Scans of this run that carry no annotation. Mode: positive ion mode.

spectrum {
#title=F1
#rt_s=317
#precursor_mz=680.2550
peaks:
• 365.134 — 100
• 337.103 — 55
• 366.138 — 28
• 338.108 — 14
• 367.142 — 4
}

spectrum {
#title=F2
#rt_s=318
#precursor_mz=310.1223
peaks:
• 116.016 — 100
• 166.955 — 96
• 118.032 — 25
• 100.020 — 24
• 205.120 — 17
• 168.952 — 17
• 216.038 — 12
• 105.035 — 11
• 117.012 — 11
• 127.112 — 10
}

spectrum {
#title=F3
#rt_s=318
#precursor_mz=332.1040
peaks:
• 149.059 — 100
• 105.033 — 97
• 150.064 — 11
• 106.039 — 7
• 77.040 — 5
• 107.040 — 5
• 313.198 — 3
}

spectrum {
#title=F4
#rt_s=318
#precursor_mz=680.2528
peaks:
• 365.133 — 100
• 337.102 — 45
• 366.140 — 16
• 338.108 — 7
}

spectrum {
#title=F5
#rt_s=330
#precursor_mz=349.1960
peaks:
• 121.029 — 100
• 165.055 — 80
• 149.059 — 59
• 122.031 — 34
• 166.057 — 16
• 105.032 — 14
• 215.021 — 14
• 247.079 — 10
• 291.159 — 8
• 195.032 — 7
}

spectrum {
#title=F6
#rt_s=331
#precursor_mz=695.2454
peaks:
• 353.098 — 100
• 365.133 — 80
• 354.101 — 21
• 366.136 — 18
• 337.106 — 5
• 367.135 — 4
}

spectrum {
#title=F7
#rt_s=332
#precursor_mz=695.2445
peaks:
• 365.135 — 100
• 353.098 — 100
• 366.138 — 26
• 354.103 — 14
}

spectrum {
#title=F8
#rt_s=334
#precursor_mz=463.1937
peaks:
• 463.194 — 100
• 347.111 — 18
• 235.142 — 10
• 305.171 — 10
• 105.034 — 9
• 326.228 — 9
• 147.117 — 9
• 249.050 — 9
• 153.093 — 8
• 445.291 — 8
}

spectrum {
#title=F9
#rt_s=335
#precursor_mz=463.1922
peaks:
• 463.192 — 100
• 347.115 — 23
• 267.055 — 9
• 348.113 — 8
• 233.080 — 7
• 282.022 — 6
• 234.074 — 6
• 105.040 — 6
• 344.926 — 6
• 341.151 — 6
}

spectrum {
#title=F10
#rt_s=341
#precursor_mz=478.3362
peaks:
• 233.077 — 100
• 234.077 — 30
• 269.134 — 28
• 93.098 — 7
• 347.144 — 6
• 399.364 — 6
• 269.041 — 6
• 213.072 — 5
• 302.068 — 5
• 216.969 — 5
}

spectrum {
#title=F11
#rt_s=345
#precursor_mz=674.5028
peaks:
• 365.134 — 100
• 163.075 — 65
• 337.101 — 38
• 149.056 — 17
• 253.157 — 17
• 177.113 — 15
• 359.143 — 14
• 335.172 — 12
• 671.280 — 12
• 366.137 — 11
}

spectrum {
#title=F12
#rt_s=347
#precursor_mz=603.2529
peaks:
• 365.133 — 100
• 337.104 — 44
• 261.110 — 24
• 366.139 — 12
• 338.105 — 7
• 291.131 — 5
• 227.125 — 5
• 262.107 — 5
• 163.083 — 4
• 369.223 — 4
}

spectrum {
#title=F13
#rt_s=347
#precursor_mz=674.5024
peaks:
• 365.134 — 100
• 337.106 — 97
• 163.075 — 81
• 149.062 — 20
• 147.118 — 16
• 639.461 — 16
• 261.112 — 16
• 316.142 — 13
• 111.112 — 12
• 111.079 — 11
}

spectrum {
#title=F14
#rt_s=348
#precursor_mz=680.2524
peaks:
• 365.134 — 100
• 337.103 — 47
• 366.137 — 20
• 338.107 — 8
• 367.134 — 3
}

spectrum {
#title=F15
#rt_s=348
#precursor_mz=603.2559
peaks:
• 365.134 — 100
• 261.106 — 21
• 337.104 — 20
• 366.141 — 19
• 291.194 — 6
• 262.113 — 5
• 154.122 — 4
• 568.271 — 3
• 165.095 — 3
• 259.093 — 3
}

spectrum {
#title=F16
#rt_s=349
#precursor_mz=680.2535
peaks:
• 365.134 — 100
• 337.102 — 53
• 366.139 — 25
• 338.105 — 14
• 367.143 — 4
}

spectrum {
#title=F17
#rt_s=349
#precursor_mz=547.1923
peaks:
• 337.101 — 100
• 338.108 — 23
• 233.080 — 9
• 339.106 — 4
}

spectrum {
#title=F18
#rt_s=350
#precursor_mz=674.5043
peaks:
• 365.131 — 100
• 163.076 — 66
• 149.061 — 26
• 337.106 — 24
• 233.175 — 21
• 359.142 — 17
• 117.092 — 14
• 105.034 — 10
• 361.188 — 10
• 164.082 — 9
}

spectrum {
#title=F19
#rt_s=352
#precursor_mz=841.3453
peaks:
• 841.352 — 100
• 781.328 — 21
• 339.193 — 14
• 337.107 — 12
• 231.127 — 7
• 721.317 — 7
• 237.153 — 7
• 385.244 — 6
• 455.218 — 6
• 231.092 — 6
}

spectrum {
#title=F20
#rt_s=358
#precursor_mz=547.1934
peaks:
• 337.104 — 100
• 338.109 — 15
• 233.078 — 15
• 307.094 — 9
}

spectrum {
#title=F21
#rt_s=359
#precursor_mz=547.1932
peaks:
• 337.103 — 100
• 338.107 — 15
• 233.078 — 12
• 234.080 — 5
• 339.105 — 5
}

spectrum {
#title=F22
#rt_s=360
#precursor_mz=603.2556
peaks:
• 365.136 — 100
• 261.107 — 47
• 366.136 — 23
• 233.081 — 12
• 337.101 — 11
• 397.219 — 10
• 366.098 — 9
• 105.033 — 7
• 262.110 — 7
• 245.137 — 7
}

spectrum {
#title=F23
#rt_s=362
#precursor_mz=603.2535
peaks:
• 365.135 — 100
• 261.106 — 29
• 366.135 — 14
• 217.044 — 13
• 337.108 — 9
• 289.185 — 8
• 229.157 — 7
• 413.228 — 6
• 125.099 — 6
• 405.946 — 6
}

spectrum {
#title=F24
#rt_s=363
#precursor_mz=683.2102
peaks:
• 337.103 — 100
• 217.046 — 34
• 338.107 — 23
• 365.135 — 22
• 366.139 — 21
• 369.093 — 16
• 365.099 — 5
• 218.050 — 5
• 367.143 — 4
• 149.058 — 4
}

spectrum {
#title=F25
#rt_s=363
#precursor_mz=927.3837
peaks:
• 927.386 — 100
• 867.361 — 16
• 923.013 — 12
• 868.375 — 6
• 924.016 — 3
• 95.098 — 2
• 807.347 — 2
• 726.333 — 2
• 923.422 — 2
• 486.258 — 2
}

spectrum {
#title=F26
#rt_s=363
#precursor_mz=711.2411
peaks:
• 365.134 — 100
• 217.047 — 33
• 366.141 — 31
• 369.092 — 14
• 366.102 — 9
• 149.059 — 8
• 337.108 — 6
• 367.133 — 4
• 181.049 — 4
}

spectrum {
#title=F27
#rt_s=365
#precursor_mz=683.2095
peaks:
• 337.104 — 100
• 365.132 — 65
• 366.138 — 57
• 338.109 — 36
• 437.189 — 28
• 367.143 — 15
• 217.048 — 15
• 339.108 — 8
• 369.092 — 7
• 337.237 — 5
}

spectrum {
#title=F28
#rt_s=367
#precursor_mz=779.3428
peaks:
• 437.193 — 100
• 438.195 — 34
• 183.114 — 17
• 337.097 — 16
• 365.136 — 15
• 248.153 — 12
• 538.543 — 12
• 467.332 — 12
• 261.115 — 11
• 423.146 — 11
}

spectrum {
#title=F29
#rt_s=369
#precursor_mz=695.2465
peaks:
• 381.129 — 100
• 337.104 — 30
• 382.129 — 21
• 338.104 — 7
}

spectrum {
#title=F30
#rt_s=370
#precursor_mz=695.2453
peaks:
• 381.128 — 100
• 337.104 — 24
• 382.132 — 20
• 338.104 — 6
}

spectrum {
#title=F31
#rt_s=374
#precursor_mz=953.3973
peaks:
• 953.398 — 100
• 381.128 — 24
• 335.219 — 13
• 169.095 — 11
• 558.244 — 11
• 365.132 — 11
• 261.106 — 11
• 572.298 — 11
• 639.307 — 10
• 511.302 — 10
}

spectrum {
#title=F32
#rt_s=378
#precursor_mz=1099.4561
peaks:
• 1099.461 — 100
• 337.104 — 17
• 338.101 — 12
• 360.207 — 6
• 938.847 — 5
• 129.068 — 5
• 285.146 — 4
• 417.253 — 4
• 284.159 — 4
• 879.147 — 4
}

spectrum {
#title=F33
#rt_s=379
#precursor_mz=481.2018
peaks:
• 149.058 — 100
• 459.127 — 71
• 105.034 — 44
• 326.110 — 21
• 460.132 — 18
• 181.033 — 18
• 329.085 — 17
• 337.099 — 17
• 225.060 — 14
• 327.113 — 14
}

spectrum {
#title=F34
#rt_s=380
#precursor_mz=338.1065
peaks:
• 338.107 — 100
• 149.059 — 60
• 219.017 — 57
• 201.006 — 38
• 143.071 — 29
• 105.035 — 27
• 224.050 — 26
• 265.030 — 25
• 198.991 — 23
• 276.275 — 23
}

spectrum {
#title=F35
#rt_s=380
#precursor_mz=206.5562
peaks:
• 105.033 — 100
• 160.991 — 74
• 197.011 — 45
• 179.003 — 31
• 77.039 — 21
• 184.003 — 21
• 150.063 — 17
• 165.990 — 17
• 202.013 — 14
• 105.074 — 14
}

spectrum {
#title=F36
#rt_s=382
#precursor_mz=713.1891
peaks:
• 399.074 — 100
• 417.084 — 64
• 400.077 — 14
• 418.090 — 12
• 337.101 — 6
• 371.080 — 6
• 389.090 — 5
• 411.057 — 3
• 420.063 — 3
• 401.082 — 3
}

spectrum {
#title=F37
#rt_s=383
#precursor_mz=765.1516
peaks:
• 469.046 — 100
• 451.035 — 33
• 470.048 — 18
• 452.038 — 9
• 471.049 — 6
• 337.104 — 5
}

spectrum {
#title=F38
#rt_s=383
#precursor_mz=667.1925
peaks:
• 353.078 — 100
• 373.225 — 23
• 354.082 — 17
• 351.119 — 16
• 391.235 — 13
• 355.077 — 9
• 337.100 — 8
• 352.135 — 4
• 355.211 — 4
• 665.439 — 4
}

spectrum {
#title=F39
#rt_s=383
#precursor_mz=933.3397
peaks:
• 619.222 — 100
• 620.228 — 41
• 637.233 — 14
• 621.229 — 9
• 669.334 — 7
}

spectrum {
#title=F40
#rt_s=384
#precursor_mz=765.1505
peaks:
• 469.045 — 100
• 451.035 — 42
• 470.049 — 22
• 452.039 — 13
• 471.044 — 8
• 389.090 — 6
• 337.102 — 6
}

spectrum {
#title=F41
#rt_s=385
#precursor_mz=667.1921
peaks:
• 353.077 — 100
• 337.105 — 54
• 351.120 — 37
• 373.224 — 33
• 354.081 — 29
• 391.235 — 21
• 338.106 — 14
• 665.446 — 13
• 355.078 — 12
• 369.192 — 8
}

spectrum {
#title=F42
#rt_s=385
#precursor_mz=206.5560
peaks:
• 197.012 — 100
• 105.033 — 98
• 160.991 — 35
• 179.000 — 32
• 202.014 — 32
• 106.036 — 12
• 163.023 — 12
• 184.003 — 10
• 199.046 — 8
• 198.014 — 7
}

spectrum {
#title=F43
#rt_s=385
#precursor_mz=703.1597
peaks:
• 407.055 — 100
• 409.053 — 41
• 389.046 — 31
• 408.061 — 21
• 391.043 — 11
• 285.064 — 6
• 390.049 — 5
• 410.051 — 4
• 425.066 — 4
• 149.057 — 3
}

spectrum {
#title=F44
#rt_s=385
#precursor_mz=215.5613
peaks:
• 105.033 — 100
• 197.011 — 87
• 160.992 — 40
• 178.999 — 37
• 202.013 — 22
• 147.980 — 17
• 106.037 — 11
• 184.018 — 10
• 198.014 — 10
• 181.005 — 7
}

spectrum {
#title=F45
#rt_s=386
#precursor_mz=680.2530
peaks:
• 365.134 — 100
• 337.103 — 44
• 366.137 — 25
• 338.108 — 11
}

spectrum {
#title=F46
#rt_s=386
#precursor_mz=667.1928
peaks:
• 337.103 — 100
• 353.075 — 30
• 338.107 — 22
• 354.083 — 8
• 665.449 — 7
• 149.059 — 7
• 351.117 — 6
• 339.109 — 4
• 373.221 — 4
}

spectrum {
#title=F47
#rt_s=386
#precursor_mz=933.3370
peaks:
• 619.220 — 100
• 637.241 — 30
• 620.223 — 26
• 337.104 — 16
• 621.251 — 13
• 638.239 — 8
• 619.349 — 7
• 571.233 — 7
• 209.126 — 6
• 150.078 — 6
}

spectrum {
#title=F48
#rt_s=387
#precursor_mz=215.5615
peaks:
• 197.013 — 100
• 105.034 — 91
• 178.999 — 49
• 160.992 — 37
• 77.040 — 14
• 117.001 — 13
• 184.003 — 12
• 202.013 — 12
• 163.002 — 10
• 211.030 — 8
}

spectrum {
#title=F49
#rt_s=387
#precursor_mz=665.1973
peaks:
• 337.104 — 100
• 353.078 — 19
• 338.106 — 17
• 351.082 — 5
• 354.084 — 4
}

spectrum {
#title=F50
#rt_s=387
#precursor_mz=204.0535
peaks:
• 105.034 — 100
• 197.011 — 92
• 160.991 — 77
• 202.016 — 34
• 179.004 — 33
• 184.003 — 22
• 91.052 — 18
• 191.021 — 16
• 165.995 — 13
• 197.099 — 13
}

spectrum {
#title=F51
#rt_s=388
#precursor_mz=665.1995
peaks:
• 337.102 — 100
• 353.078 — 51
• 338.103 — 13
• 373.221 — 12
• 334.096 — 11
• 354.082 — 9
• 149.058 — 8
• 351.116 — 6
• 371.209 — 4
• 391.232 — 4
}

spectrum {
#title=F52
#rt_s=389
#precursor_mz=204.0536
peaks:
• 105.034 — 100
• 197.011 — 48
• 179.004 — 30
• 160.984 — 27
• 202.018 — 19
• 193.017 — 11
• 105.062 — 10
• 200.999 — 10
• 171.031 — 9
• 105.083 — 9
}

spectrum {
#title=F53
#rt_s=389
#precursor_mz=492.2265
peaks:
• 334.095 — 100
• 149.059 — 23
• 475.105 — 15
• 335.098 — 13
• 105.034 — 11
• 371.079 — 5
• 476.106 — 4
• 489.337 — 4
• 150.062 — 3
}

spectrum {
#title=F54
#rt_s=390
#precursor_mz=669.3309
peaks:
• 373.225 — 100
• 391.235 — 56
• 353.079 — 27
• 355.213 — 24
• 669.329 — 22
• 374.230 — 18
• 337.104 — 13
• 392.233 — 7
• 357.191 — 7
• 356.217 — 6
}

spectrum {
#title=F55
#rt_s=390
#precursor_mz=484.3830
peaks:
• 149.060 — 100
• 459.127 — 50
• 105.034 — 50
• 460.135 — 26
• 326.107 — 25
• 329.084 — 22
• 355.104 — 21
• 461.125 — 14
• 150.062 — 12
• 357.251 — 9
}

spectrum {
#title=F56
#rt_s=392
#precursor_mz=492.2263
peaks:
• 489.340 — 100
• 334.096 — 97
• 490.344 — 39
• 149.060 — 33
• 475.108 — 17
• 105.034 — 11
• 389.094 — 8
• 335.093 — 8
• 326.162 — 7
• 271.073 — 6
}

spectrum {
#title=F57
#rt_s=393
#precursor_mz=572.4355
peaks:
• 337.104 — 100
• 261.108 — 68
• 338.109 — 31
• 365.134 — 18
• 133.088 — 15
• 149.060 — 11
• 147.078 — 8
• 287.138 — 8
• 304.357 — 6
• 483.268 — 6
}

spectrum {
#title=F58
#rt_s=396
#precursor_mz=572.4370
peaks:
• 337.102 — 100
• 261.110 — 40
• 365.135 — 31
• 338.103 — 12
• 339.111 — 6
• 335.122 — 5
• 177.114 — 5
• 277.215 — 5
• 326.235 — 4
• 233.069 — 4
}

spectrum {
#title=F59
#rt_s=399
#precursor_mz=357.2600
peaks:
• 357.260 — 100
• 105.032 — 72
• 163.076 — 43
• 355.228 — 12
• 355.280 — 10
• 149.060 — 10
• 197.008 — 8
• 207.049 — 8
• 311.178 — 8
• 93.071 — 8
}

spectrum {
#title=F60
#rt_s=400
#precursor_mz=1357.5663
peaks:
• 1357.573 — 100
• 1353.614 — 11
• 337.113 — 10
• 338.097 — 8
• 365.127 — 7
• 170.097 — 7
• 1354.609 — 6
• 1265.008 — 6
• 772.815 — 6
• 423.192 — 6
}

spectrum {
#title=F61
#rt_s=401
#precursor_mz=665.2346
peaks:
• 351.119 — 100
• 337.103 — 57
• 352.122 — 20
• 338.107 — 8
• 353.122 — 3
}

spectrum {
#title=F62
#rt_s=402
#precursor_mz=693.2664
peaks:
• 365.133 — 100
• 351.119 — 63
• 366.137 — 22
• 352.123 — 9
• 337.103 — 4
• 367.132 — 4
• 133.086 — 3
}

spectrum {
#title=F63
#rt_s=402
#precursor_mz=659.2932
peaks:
• 345.179 — 100
• 149.060 — 17
• 337.103 — 16
• 346.181 — 14
• 163.074 — 13
• 289.116 — 6
• 351.120 — 5
• 150.062 — 4
• 347.185 — 3
}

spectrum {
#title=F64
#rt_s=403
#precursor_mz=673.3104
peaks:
• 345.179 — 100
• 351.118 — 23
• 346.181 — 23
• 163.074 — 15
• 149.059 — 11
• 289.115 — 7
• 347.191 — 3
}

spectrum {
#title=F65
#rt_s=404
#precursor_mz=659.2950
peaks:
• 345.178 — 100
• 149.059 — 17
• 346.180 — 16
• 337.104 — 16
• 163.072 — 14
• 351.117 — 6
• 539.193 — 5
• 289.116 — 5
• 292.228 — 5
• 345.135 — 3
}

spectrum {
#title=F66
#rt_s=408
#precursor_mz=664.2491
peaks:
• 337.180 — 100
• 351.195 — 97
• 133.115 — 81
• 347.233 — 80
• 177.149 — 67
• 291.296 — 46
• 221.187 — 32
• 247.260 — 31
• 89.080 — 25
• 121.092 — 23
}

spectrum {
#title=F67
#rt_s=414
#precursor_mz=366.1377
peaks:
• 366.138 — 100
• 105.033 — 44
• 169.985 — 13
• 78.040 — 13
• 163.081 — 12
• 180.089 — 12
• 198.021 — 10
• 199.106 — 10
• 85.100 — 10
• 183.979 — 9
}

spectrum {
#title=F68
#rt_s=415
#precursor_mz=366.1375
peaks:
• 105.034 — 100
• 366.139 — 45
• 163.077 — 40
• 197.016 — 28
• 172.943 — 23
• 347.238 — 18
• 117.069 — 16
• 255.056 — 16
• 111.009 — 16
• 333.205 — 15
}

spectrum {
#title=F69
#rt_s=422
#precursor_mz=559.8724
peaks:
• 247.204 — 100
• 133.085 — 93
• 291.232 — 87
• 177.111 — 80
• 121.063 — 49
• 165.090 — 28
• 89.060 — 28
• 175.096 — 24
• 495.250 — 20
• 147.082 — 20
}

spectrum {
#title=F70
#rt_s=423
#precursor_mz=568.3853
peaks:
• 149.059 — 100
• 177.110 — 68
• 291.229 — 60
• 133.085 — 58
• 193.087 — 50
• 247.204 — 45
• 121.064 — 28
• 209.117 — 22
• 89.060 — 21
• 165.090 — 21
}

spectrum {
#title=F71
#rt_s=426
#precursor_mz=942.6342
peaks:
• 942.635 — 100
• 133.085 — 35
• 291.233 — 30
• 177.111 — 22
• 925.620 — 15
• 247.203 — 15
• 221.136 — 14
• 175.096 — 13
• 365.132 — 11
• 131.070 — 10
}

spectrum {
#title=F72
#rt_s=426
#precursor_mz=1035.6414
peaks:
• 1035.641 — 100
• 691.316 — 56
• 692.320 — 40
• 693.311 — 23
• 1031.682 — 17
• 709.332 — 13
• 1032.696 — 9
• 365.135 — 8
• 694.306 — 8
• 710.333 — 7
}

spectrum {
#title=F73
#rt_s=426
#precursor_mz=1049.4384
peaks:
• 707.291 — 100
• 708.292 — 42
• 709.291 — 13
• 725.297 — 12
• 365.132 — 7
• 710.301 — 4
• 727.302 — 4
• 726.313 — 4
}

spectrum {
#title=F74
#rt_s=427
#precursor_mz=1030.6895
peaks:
• 691.312 — 100
• 1030.689 — 96
• 365.136 — 38
• 692.317 — 33
• 693.303 — 17
• 133.085 — 17
• 709.323 — 16
• 87.045 — 12
• 175.093 — 12
• 309.191 — 9
}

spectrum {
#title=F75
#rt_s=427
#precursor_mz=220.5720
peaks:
• 105.034 — 100
• 215.022 — 91
• 197.013 — 46
• 179.001 — 17
• 160.993 — 17
• 216.026 — 12
• 149.009 — 9
• 202.015 — 7
• 184.006 — 6
• 186.002 — 4
}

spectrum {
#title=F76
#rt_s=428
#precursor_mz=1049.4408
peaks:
• 707.292 — 100
• 708.294 — 48
• 709.299 — 16
• 725.306 — 13
• 710.292 — 4
• 726.326 — 4
• 727.293 — 4
}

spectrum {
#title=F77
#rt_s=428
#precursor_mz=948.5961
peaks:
• 948.600 — 100
• 365.131 — 8
• 134.088 — 6
• 133.086 — 5
• 366.148 — 5
• 944.650 — 4
• 945.626 — 4
• 399.174 — 4
• 676.304 — 4
• 89.067 — 3
}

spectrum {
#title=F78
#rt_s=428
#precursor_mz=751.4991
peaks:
• 411.126 — 100
• 412.131 — 33
• 133.086 — 19
• 413.131 — 19
• 177.110 — 18
• 749.484 — 13
• 365.137 — 11
• 221.139 — 9
• 749.947 — 7
• 749.407 — 7
}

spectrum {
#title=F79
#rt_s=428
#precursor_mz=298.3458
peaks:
• 298.344 — 100
• 158.191 — 56
• 186.221 — 35
• 184.204 — 10
• 201.046 — 8
• 200.049 — 7
• 105.033 — 6
• 159.195 — 6
• 122.105 — 5
• 161.991 — 5
}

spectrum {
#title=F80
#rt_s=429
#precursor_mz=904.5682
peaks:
• 904.570 — 100
• 365.131 — 7
• 563.296 — 4
• 163.076 — 4
• 291.231 — 4
• 505.354 — 4
• 632.260 — 3
• 900.568 — 3
• 167.106 — 3
• 602.255 — 3
}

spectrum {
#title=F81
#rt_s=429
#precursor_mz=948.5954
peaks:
• 948.595 — 100
• 365.138 — 55
• 133.086 — 11
• 675.279 — 10
• 944.642 — 10
• 804.855 — 9
• 765.320 — 9
• 366.137 — 9
• 418.218 — 8
• 652.319 — 8
}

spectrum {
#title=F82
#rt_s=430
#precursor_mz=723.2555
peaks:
• 381.108 — 100
• 382.113 — 22
• 365.133 — 11
• 383.107 — 6
• 291.229 — 6
• 133.086 — 5
• 247.204 — 5
• 177.113 — 4
• 292.234 — 4
• 366.136 — 4
}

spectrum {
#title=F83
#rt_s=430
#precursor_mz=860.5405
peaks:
• 860.542 — 100
• 177.115 — 11
• 117.091 — 7
• 365.135 — 5
• 419.109 — 5
• 620.262 — 5
• 517.244 — 5
• 840.551 — 4
• 469.733 — 4
• 411.210 — 4
}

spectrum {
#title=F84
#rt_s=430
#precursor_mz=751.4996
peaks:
• 751.511 — 100
• 411.129 — 82
• 177.110 — 33
• 749.498 — 25
• 412.131 — 24
• 133.087 — 23
• 365.134 — 19
• 261.215 — 13
• 163.075 — 13
• 221.138 — 13
}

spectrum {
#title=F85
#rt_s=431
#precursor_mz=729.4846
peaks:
• 727.461 — 100
• 133.085 — 24
• 729.475 — 20
• 177.114 — 19
• 365.130 — 17
• 305.248 — 13
• 175.095 — 12
• 715.520 — 11
• 384.104 — 11
• 383.107 — 11
}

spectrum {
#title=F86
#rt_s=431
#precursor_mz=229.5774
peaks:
• 215.022 — 100
• 105.034 — 57
• 197.013 — 37
• 160.992 — 34
• 179.002 — 23
• 202.013 — 7
• 117.070 — 6
• 198.015 — 6
• 148.087 — 5
• 165.992 — 4
}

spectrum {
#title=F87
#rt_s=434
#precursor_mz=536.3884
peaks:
• 133.087 — 100
• 177.111 — 95
• 89.061 — 27
• 163.075 — 24
• 362.127 — 21
• 265.164 — 20
• 221.136 — 20
• 333.188 — 19
• 504.143 — 19
• 283.178 — 18
}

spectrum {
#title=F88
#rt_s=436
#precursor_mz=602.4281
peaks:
• 365.135 — 100
• 366.137 — 22
• 133.087 — 19
• 261.108 — 11
• 177.112 — 9
• 301.136 — 7
• 385.345 — 4
• 367.336 — 4
• 221.138 — 4
• 600.469 — 4
}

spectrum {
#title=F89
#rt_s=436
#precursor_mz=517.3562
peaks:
• 133.085 — 100
• 177.112 — 59
• 515.369 — 31
• 283.180 — 28
• 221.138 — 22
• 265.161 — 20
• 301.219 — 16
• 163.078 — 15
• 515.319 — 15
• 195.124 — 15
}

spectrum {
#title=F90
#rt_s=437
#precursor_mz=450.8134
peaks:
• 133.085 — 100
• 89.060 — 63
• 433.193 — 57
• 177.111 — 56
• 241.212 — 33
• 265.162 — 27
• 283.176 — 24
• 385.178 — 23
• 437.228 — 23
• 397.175 — 19
}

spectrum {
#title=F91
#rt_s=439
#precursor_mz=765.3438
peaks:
• 365.135 — 100
• 423.198 — 42
• 366.138 — 22
• 424.201 — 10
• 367.140 — 4
}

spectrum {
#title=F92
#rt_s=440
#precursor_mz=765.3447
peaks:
• 365.135 — 100
• 423.198 — 30
• 366.137 — 23
• 424.198 — 9
• 367.137 — 7
• 184.073 — 3
• 471.139 — 3
}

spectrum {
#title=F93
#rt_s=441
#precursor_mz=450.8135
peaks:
• 149.059 — 100
• 133.086 — 87
• 177.111 — 48
• 105.034 — 29
• 283.174 — 22
• 433.196 — 17
• 89.058 — 17
• 233.080 — 17
• 333.189 — 14
• 289.159 — 13
}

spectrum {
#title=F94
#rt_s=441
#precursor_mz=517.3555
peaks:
• 133.086 — 100
• 515.168 — 81
• 177.111 — 65
• 89.060 — 40
• 515.368 — 40
• 221.137 — 38
• 333.188 — 24
• 283.177 — 21
• 183.207 — 14
• 210.116 — 14
}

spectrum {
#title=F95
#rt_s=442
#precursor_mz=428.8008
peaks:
• 133.085 — 100
• 177.111 — 36
• 89.061 — 32
• 203.106 — 30
• 105.032 — 28
• 393.351 — 28
• 289.159 — 20
• 324.326 — 18
• 411.363 — 16
• 163.073 — 15
}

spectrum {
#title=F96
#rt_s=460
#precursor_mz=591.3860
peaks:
• 591.385 — 100
• 589.397 — 22
• 547.353 — 6
• 393.347 — 3
• 337.123 — 3
• 548.340 — 3
• 341.124 — 2
• 409.351 — 2
• 277.175 — 2
• 157.104 — 2
}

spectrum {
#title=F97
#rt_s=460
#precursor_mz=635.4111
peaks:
• 635.412 — 100
• 633.431 — 33
• 632.418 — 17
• 337.105 — 9
• 89.060 — 3
• 365.130 — 3
• 593.385 — 3
• 575.406 — 2
• 319.227 — 2
• 81.066 — 2
}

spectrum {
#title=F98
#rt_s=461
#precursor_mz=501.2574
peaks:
• 501.257 — 100
• 445.195 — 35
• 215.043 — 28
• 371.119 — 20
• 399.188 — 15
• 343.122 — 14
• 427.182 — 14
• 401.210 — 11
• 233.053 — 11
• 345.143 — 8
}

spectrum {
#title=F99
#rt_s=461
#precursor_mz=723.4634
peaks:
• 723.466 — 100
• 721.504 — 19
• 355.283 — 5
• 679.430 — 4
• 337.101 — 2
• 124.087 — 2
• 276.035 — 2
• 659.815 — 2
• 185.111 — 2
• 105.073 — 1
}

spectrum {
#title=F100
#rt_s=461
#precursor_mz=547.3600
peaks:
• 547.361 — 100
• 545.366 — 39
• 337.103 — 38
• 503.320 — 5
• 338.110 — 4
• 487.371 — 4
• 311.254 — 4
• 261.105 — 4
• 529.368 — 4
• 365.136 — 3
}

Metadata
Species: Homo sapiens
MS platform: maXis
Study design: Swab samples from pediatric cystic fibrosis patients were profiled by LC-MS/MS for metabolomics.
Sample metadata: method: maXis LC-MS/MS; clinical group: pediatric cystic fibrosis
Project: Pediatric CF samples
Tags: Cystic fibrosis, pediatric
